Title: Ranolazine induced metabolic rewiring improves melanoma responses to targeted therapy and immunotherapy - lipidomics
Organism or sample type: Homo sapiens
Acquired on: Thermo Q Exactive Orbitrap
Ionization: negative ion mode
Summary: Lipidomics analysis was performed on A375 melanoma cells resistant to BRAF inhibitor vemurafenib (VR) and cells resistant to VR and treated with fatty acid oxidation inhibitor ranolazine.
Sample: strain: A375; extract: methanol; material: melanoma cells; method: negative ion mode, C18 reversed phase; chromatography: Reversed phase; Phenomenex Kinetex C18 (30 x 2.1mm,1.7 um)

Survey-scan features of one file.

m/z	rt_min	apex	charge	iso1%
346.0562	0.72	2.1e4	-	-
165.1024	0.72	1.0e4	-	-
178.8835	0.72	9.3e3	-	-
167.1068	0.72	8.7e3	-	-
333.1556	0.72	8.6e3	-	-
369.9252	0.72	8.5e3	-	-
216.9984	0.72	7.3e3	-	-
168.1133	0.72	6.8e3	-	-
153.0659	0.73	2.1e4	-	-
157.0608	0.73	1.0e4	-	-
154.0976	0.73	1.0e4	-	-
181.9464	0.74	2.7e4	-	-
216.0129	0.74	1.8e4	-	-
196.1085	0.74	1.2e4	-	-
176.0821	0.74	3.2e4	-	-
163.0867	0.74	2.7e4	-	-
144.0655	0.74	2.3e4	-	-
195.1133	0.74	2.2e4	-	-
141.0546	0.74	1.6e4	-	-
222.1244	0.74	1.4e4	-	-
147.0553	0.74	1.2e4	-	-
235.1337	0.74	1.1e4	-	-
152.0819	0.74	1.1e4	-	-
237.9711	0.74	1.1e4	-	-
185.0924	0.74	1.1e4	-	-
161.0710	0.74	1.0e4	-	-
299.1867	0.74	9.6e3	-	-
127.0864	0.75	3.4e4	-	-
155.0815	0.75	2.0e4	-	-
146.0713	0.75	1.5e4	-	-
197.0815	0.75	1.2e4	-	-
331.1760	0.75	1.1e4	-	-
140.0818	0.75	1.0e4	-	-
318.8772	0.75	9.1e3	-	-
151.0754	0.75	8.2e3	-	-
161.0347	0.75	7.8e3	-	-
233.1039	0.75	7.6e3	-	-
239.0923	0.75	7.6e3	-	-
199.1082	0.75	6.8e3	-	-
417.0669	0.75	3.3e4	-	-
417.2099	0.75	2.4e4	-	-
417.3911	0.75	1.7e4	-	-
216.1238	0.75	1.6e4	-	-
182.0928	0.75	1.4e4	-	-
195.9052	0.75	1.2e4	-	-
223.1448	0.75	1.2e4	-	-
175.0868	0.75	8.0e3	-	-
136.8905	0.76	1.2e5	-	-
150.0662	0.76	5.1e4	-	-
148.0505	0.76	1.9e4	-	-
172.0971	0.76	1.9e4	-	-
179.0706	0.76	1.7e4	-	-
194.0929	0.76	1.6e4	-	-
168.1021	0.76	1.6e4	-	-
179.0818	0.76	1.6e4	-	-
174.9332	0.76	1.3e4	-	-
168.0657	0.76	1.3e4	-	-
246.9810	0.76	1.2e4	-	-
301.9062	0.76	1.2e4	-	-
221.1292	0.76	1.1e4	-	-
225.1242	0.76	1.1e4	-	-
229.1806	0.76	1.0e4	-	-
255.1603	0.76	1.0e4	-	-
237.1495	0.76	9.9e3	-	-
250.1197	0.76	9.7e3	-	-
206.9056	0.76	9.6e3	-	-
389.1826	0.76	9.3e3	-	-
327.1816	0.76	8.5e3	-	-
245.1397	0.76	8.5e3	-	-
143.1066	0.77	9.3e4	-	-
207.1134	0.77	1.9e4	-	-
214.9055	0.77	1.5e4	-	-
248.1404	0.77	1.5e4	-	-
141.0658	0.77	1.5e4	-	-
377.9143	0.77	1.4e4	-	-
315.1453	0.77	1.3e4	-	-
169.0498	0.77	1.2e4	-	-
259.0224	0.77	1.1e4	-	-
171.0767	0.77	9.4e3	-	-
303.1450	0.77	8.4e3	-	-
440.1405	0.77	7.9e3	-	-
458.0627	0.77	6.1e4	-	-
157.0972	0.77	1.7e4	-	-
387.0274	0.77	1.2e4	-	-
183.0768	0.77	1.2e4	-	-
347.0405	0.77	1.0e4	-	-
282.2446	0.77	9.5e3	-	-
157.1257	0.77	9.5e3	-	-
251.1291	0.77	9.0e3	-	-
455.1114	0.78	1.2e5	1	25
251.0924	0.78	5.8e4	-	-
240.9682	0.78	2.3e4	-	-
416.9152	0.78	2.2e4	-	-
221.9576	0.78	1.7e4	-	-
475.0716	0.78	1.4e4	-	-
206.0930	0.78	1.3e4	-	-
144.0736	0.78	1.2e4	-	-
224.1402	0.78	1.2e4	-	-
192.0772	0.78	1.0e4	-	-
187.0608	0.78	9.7e3	-	-
165.0548	0.78	8.8e3	-	-
259.0822	0.78	8.5e3	-	-
219.1246	0.78	8.5e3	-	-
195.0770	0.78	8.1e3	-	-
125.0708	0.79	2.9e4	-	-
236.1403	0.79	1.9e4	-	-
138.0549	0.79	1.8e4	-	-
441.1668	0.79	1.7e4	-	-
203.0928	0.79	1.6e4	-	-
208.1087	0.79	1.6e4	-	-
152.0706	0.79	1.5e4	-	-
188.0823	0.79	1.5e4	-	-
127.0500	0.79	1.3e4	-	-
218.9580	0.79	1.2e4	-	-
174.0664	0.79	1.2e4	-	-
316.2130	0.79	1.2e4	-	-
174.9461	0.79	1.2e4	-	-
179.0930	0.79	1.1e4	-	-
209.8494	0.79	1.1e4	-	-
157.0609	0.79	1.1e4	-	-
177.1025	0.79	9.5e3	-	-
200.9030	0.79	8.3e3	-	-
385.1870	0.79	8.3e3	-	-
420.1298	0.79	1.0e5	1	25
178.0978	0.79	6.5e4	-	-
483.0567	0.79	5.9e4	1	35
137.0709	0.79	5.1e4	-	-
143.0451	0.79	4.8e4	-	-
153.1023	0.79	4.7e4	-	-
164.0820	0.79	4.6e4	-	-
149.0709	0.79	4.6e4	-	-
140.0706	0.79	3.5e4	-	-
151.0866	0.79	3.3e4	-	-
167.0817	0.79	3.1e4	-	-
174.9917	0.79	3.0e4	-	-
211.1084	0.79	2.8e4	-	-
174.9539	0.79	2.6e4	-	-
151.0502	0.79	2.6e4	-	-
439.1362	0.79	2.3e4	-	-
220.9956	0.79	2.3e4	-	-
197.0926	0.79	2.2e4	-	-
165.0660	0.79	2.1e4	-	-
390.1319	0.79	2.1e4	-	-
178.8582	0.79	2.1e4	-	-
715.2759	0.79	1.9e4	-	-
209.1290	0.79	1.9e4	-	-
295.9116	0.79	1.9e4	-	-
417.3893	0.79	1.7e4	-	-
237.9721	0.79	1.7e4	-	-
482.0605	0.79	1.6e4	-	-
212.1037	0.79	1.5e4	-	-
158.0813	0.79	1.5e4	-	-
197.1290	0.79	1.4e4	-	-
220.1088	0.79	1.4e4	-	-
175.9616	0.79	1.4e4	-	-
283.1663	0.79	1.3e4	-	-
139.0501	0.79	1.3e4	-	-
210.1243	0.79	1.3e4	-	-
376.9174	0.79	1.3e4	-	-
263.1512	0.79	1.2e4	-	-
613.3746	0.79	1.1e4	-	-
419.2310	0.79	1.0e4	-	-
136.8904	0.80	1.5e5	-	-
218.0060	0.80	7.4e4	-	-
534.0940	0.80	4.8e4	1	26
400.1414	0.80	3.2e4	-	-
190.0978	0.80	3.2e4	-	-
181.0975	0.80	2.4e4	-	-
139.0866	0.80	2.0e4	-	-
166.0977	0.80	1.8e4	-	-
285.9324	0.80	1.7e4	-	-
193.0976	0.80	1.5e4	-	-
162.0663	0.80	1.5e4	-	-
205.1089	0.80	1.4e4	-	-
182.0816	0.80	1.4e4	-	-
135.0552	0.80	1.4e4	-	-
180.0771	0.80	1.3e4	-	-
152.0343	0.80	1.2e4	-	-
234.1245	0.80	1.2e4	-	-
182.8559	0.80	1.1e4	-	-
171.1130	0.80	1.1e4	-	-
188.1285	0.80	1.0e4	-	-
313.1664	0.80	1.0e4	-	-
210.9310	0.80	1.0e4	-	-
235.1337	0.80	9.8e3	-	-
220.9598	0.80	9.3e3	-	-
146.0812	0.80	9.1e3	-	-
127.0752	0.80	8.9e3	-	-
241.2235	0.80	7.2e3	-	-
194.9052	0.81	6.7e4	-	-
137.8907	0.81	2.2e4	-	-
474.0729	0.81	1.8e4	-	-
182.8608	0.81	1.6e4	-	-
202.9027	0.81	1.4e4	-	-
206.8502	0.81	1.2e4	-	-
331.2135	0.81	1.1e4	-	-
147.0189	0.81	9.5e3	-	-
255.0873	0.81	9.0e3	-	-
200.1366	0.81	8.9e3	-	-
415.0945	0.81	8.5e3	-	-
180.8551	0.81	8.3e3	-	-
387.1663	0.81	8.0e3	-	-
145.0494	0.81	2.4e4	-	-
237.9736	0.81	2.1e4	-	-
132.8990	0.81	2.0e4	-	-
169.0609	0.81	1.4e4	-	-
127.0388	0.81	1.2e4	-	-
228.1237	0.81	1.1e4	-	-
257.1506	0.81	9.5e3	-	-
286.1665	0.81	9.2e3	-	-
144.0555	0.81	8.3e3	-	-
417.1319	0.82	1.1e5	1	27
313.0786	0.82	1.3e4	-	-
139.0390	0.82	1.0e4	-	-
271.1554	0.82	1.0e4	-	-
373.1302	0.82	9.6e3	-	-
314.1976	0.82	8.7e3	-	-
251.2016	0.82	8.4e3	-	-
206.9055	0.82	7.9e3	-	-
149.0598	0.83	1.5e4	-	-
132.9222	0.83	1.3e4	-	-
186.1128	0.83	1.3e4	-	-
455.0653	0.83	1.2e4	-	-
191.0931	0.83	1.2e4	-	-
343.2119	0.83	9.8e3	-	-
417.0607	0.83	2.3e4	3	84
261.1350	0.83	1.1e4	-	-
221.0667	0.83	9.8e3	-	-
165.0184	0.83	9.7e3	-	-
287.9940	0.83	8.4e3	-	-
179.8594	0.84	1.5e4	-	-
151.0754	0.84	1.0e4	-	-
213.1241	0.84	8.3e3	-	-
174.1127	0.84	7.1e3	-	-
218.9987	0.85	1.1e4	-	-
198.1130	0.85	1.0e4	-	-
131.0352	0.85	8.9e3	-	-
203.9041	0.85	8.2e3	-	-
250.1557	0.85	7.2e3	-	-
169.0973	0.85	2.4e4	-	-
269.1509	0.85	1.7e4	-	-
127.0136	0.85	1.1e4	-	-
211.1447	0.85	9.9e3	-	-
130.0578	0.85	9.6e3	-	-
192.0772	0.85	8.7e3	-	-
209.0928	0.85	8.5e3	-	-
161.0347	0.85	8.2e3	-	-
163.0390	0.85	7.5e3	-	-
253.1082	0.85	7.1e3	-	-
183.1131	0.86	2.9e4	-	-
186.1209	0.86	1.4e4	-	-
171.0766	0.86	9.3e3	-	-
299.0265	0.86	7.7e3	-	-
357.1550	0.86	7.7e3	-	-
132.0555	0.86	2.2e4	-	-
192.1137	0.86	1.5e4	-	-
416.2608	0.86	1.4e4	-	-
204.1138	0.86	1.4e4	-	-
202.0980	0.86	1.3e4	-	-
161.0710	0.86	1.1e4	-	-
221.0816	0.86	9.9e3	-	-
193.1088	0.86	9.9e3	-	-
268.9421	0.86	7.6e3	-	-
235.9780	0.87	7.8e4	-	-
135.8936	0.87	5.0e4	-	-
418.0455	0.87	2.2e4	-	-
156.0656	0.87	1.3e4	-	-
255.1352	0.87	1.3e4	-	-
343.1394	0.87	1.0e4	-	-
134.8957	0.87	9.0e3	-	-
254.9588	0.87	8.6e3	-	-
206.8504	0.87	8.1e3	-	-
225.0248	0.87	7.5e3	-	-
210.1130	0.87	6.1e3	-	-
136.8905	0.88	1.4e5	-	-
196.8942	0.88	2.1e4	-	-
176.9594	0.88	1.9e4	-	-
133.0395	0.88	1.4e4	-	-
231.1242	0.88	1.2e4	-	-
223.1449	0.88	1.1e4	-	-
178.8835	0.88	1.0e4	-	-
171.1130	0.88	7.9e3	-	-
177.0773	0.88	7.7e3	-	-
228.1601	0.88	7.1e3	-	-
156.1020	0.88	6.8e3	-	-
367.9356	0.88	6.6e3	-	-
146.9676	0.88	6.4e3	-	-
415.0941	0.88	6.4e3	-	-
134.0348	0.88	1.5e4	-	-
187.0607	0.88	9.9e3	-	-
417.0680	0.89	1.7e4	-	-
150.8885	0.89	1.4e4	-	-
136.0393	0.89	9.2e3	-	-
376.9174	0.89	7.7e3	-	-
347.2076	0.89	7.3e3	-	-
247.1195	0.89	7.2e3	-	-
417.2510	0.90	2.0e4	-	-
212.8490	0.90	1.3e4	-	-
362.9699	0.90	1.2e4	-	-
327.1817	0.90	6.4e3	-	-
318.9807	0.90	4.4e4	-	-
255.2218	0.90	1.6e4	-	-
238.9751	0.90	9.7e3	-	-
282.2444	0.90	7.4e3	-	-
268.9421	0.91	7.0e3	-	-
171.0767	0.91	5.8e3	-	-
433.1494	0.92	1.7e4	-	-
275.0175	0.92	1.1e4	-	-
344.2445	0.92	8.4e3	-	-
239.1400	0.92	7.7e3	-	-
333.1557	0.92	6.1e3	-	-
341.1092	0.92	1.5e4	-	-
191.0820	0.92	8.3e3	-	-
260.9757	0.93	7.8e3	-	-
232.9753	0.93	7.4e3	-	-
347.0403	0.93	7.1e3	-	-
207.1386	0.93	7.0e3	-	-
142.0862	0.93	6.5e3	-	-
217.8535	0.93	6.5e3	-	-
188.1286	0.93	6.2e3	-	-
199.1082	0.93	6.1e3	-	-
342.2288	0.94	1.1e4	-	-
228.1602	0.94	9.2e3	-	-
131.0603	0.94	5.8e3	-	-
158.0894	0.94	1.4e4	-	-
253.1445	0.94	9.8e3	-	-
375.1659	0.94	7.8e3	-	-
289.1662	0.94	6.4e3	-	-
148.0757	0.95	1.1e4	-	-
297.2072	0.95	7.5e3	-	-
225.0249	0.95	6.3e3	-	-
208.9498	0.96	3.3e4	-	-
237.9782	0.96	1.1e4	-	-
303.1451	0.96	8.4e3	-	-
287.1865	0.96	7.1e3	-	-
357.1347	0.97	4.8e4	-	-
212.1288	0.98	9.0e3	-	-
431.3007	0.98	7.6e3	-	-
160.9729	0.98	5.3e3	-	-
177.9674	0.98	2.8e4	-	-
210.8482	0.98	8.3e3	-	-
127.0752	0.98	8.0e3	-	-
174.9461	0.98	7.8e3	-	-
237.9737	1.00	1.9e4	-	-
130.0579	1.00	7.8e3	-	-
327.1450	1.00	5.6e3	-	-
157.0609	1.00	5.4e3	-	-
358.1376	1.00	1.1e4	-	-
261.1349	1.00	8.2e3	-	-
271.1554	1.00	7.6e3	-	-
171.1130	1.00	6.9e3	-	-
230.9772	1.00	6.6e3	-	-
156.1020	1.00	6.3e3	-	-
289.1662	1.00	6.2e3	-	-
267.1238	1.00	5.9e3	-	-
235.9636	1.01	1.1e4	-	-
169.0610	1.01	8.4e3	-	-
257.1506	1.01	6.9e3	-	-
257.2124	1.01	6.9e3	-	-
371.2076	1.01	6.9e3	-	-
392.9656	1.01	6.7e3	-	-
165.1025	1.01	6.0e3	-	-
228.1239	1.02	7.6e3	-	-
187.0092	1.02	6.8e3	-	-
254.9589	1.02	6.6e3	-	-
194.0817	1.02	6.5e3	-	-
190.9853	1.04	2.6e4	-	-
144.1100	1.04	1.1e4	-	-
232.0615	1.04	9.9e3	-	-
165.0548	1.04	6.6e3	-	-
191.0932	1.04	6.4e3	-	-
196.0973	1.04	5.0e3	-	-
236.9769	1.05	1.1e5	-	-
489.1768	1.05	1.0e4	-	-
191.0821	1.05	6.8e3	-	-
207.1022	1.05	5.5e3	-	-
188.1286	1.06	5.8e3	-	-
142.9238	1.06	5.8e3	-	-
235.9861	1.06	1.0e4	-	-
148.9692	1.06	7.5e3	-	-
337.2363	1.06	7.2e3	-	-
283.2808	1.06	6.4e3	-	-
259.0823	1.06	5.4e3	-	-
277.1446	1.07	9.8e3	-	-
327.1816	1.07	6.8e3	-	-
189.9789	1.07	5.9e3	-	-
215.0510	1.07	5.3e3	-	-
216.8534	1.07	2.2e4	-	-
415.3067	1.07	9.0e3	-	-
207.9519	1.07	6.8e3	-	-
231.1241	1.07	6.8e3	-	-
241.0721	1.08	9.7e3	-	-
325.0785	1.08	5.4e3	-	-
226.1447	1.09	8.0e3	-	-
237.9503	1.09	7.1e3	-	-
171.0767	1.09	6.7e3	-	-
255.2151	1.09	5.9e3	-	-
399.9801	1.10	7.9e3	-	-
267.1238	1.10	7.2e3	-	-
199.0607	1.10	6.6e3	-	-
